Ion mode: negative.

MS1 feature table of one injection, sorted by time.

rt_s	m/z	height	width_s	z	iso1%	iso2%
976	1064.814	1.4e1	3	-	-	-
977	118.924	1.5e1	3	-	-	-
977	926.230	1.4e1	10	-	-	-
977	575.438	5.0e1	7	-	-	-
978	900.681	3.1e1	8	-	-	-
978	164.838	3.0e1	5	-	-	-
978	178.833	1.3e1	5	-	-	-
978	221.839	3.9e1	7	-	-	-
978	492.104	3.8e1	7	-	-	-
978	466.340	2.8e1	15	-	-	-
978	931.674	2.5e1	7	-	-	-
978	293.177	2.1e1	5	-	-	-
978	125.901	1.8e1	4	-	-	-
978	745.418	1.5e1	3	-	-	-
978	339.198	1.1e1	5	-	-	-
979	915.663	5.1e1	10	-	-	-
979	845.331	2.9e1	6	-	-	-
979	740.331	1.6e1	2	-	-	-
979	990.540	1.4e1	3	-	-	-
979	1105.830	4.2e1	5	-	-	-
979	844.354	4.1e1	8	-	-	-
979	144.919	3.6e1	11	-	-	-
980	219.843	4.9e1	20	-	-	-
980	1026.539	3.0e1	8	-	-	-
980	494.109	3.0e1	7	-	-	-
980	812.355	2.9e1	5	-	-	-
980	1029.555	1.6e1	4	-	-	-
980	714.178	1.4e1	5	-	-	-
980	887.688	5.9e1	3	-	-	-
980	482.327	2.8e1	4	-	-	-
980	132.872	2.3e1	5	-	-	-
980	1077.770	2.1e1	4	-	-	-
980	523.348	1.9e1	6	-	-	-
980	608.194	1.1e1	4	-	-	-
981	453.338	4.4e1	4	-	-	-
981	885.666	2.4e1	5	-	-	-
981	153.868	2.1e1	8	-	-	-
981	585.391	1.8e1	8	-	-	-
981	943.692	1.6e1	4	-	-	-
981	216.850	1.2e1	5	-	-	-
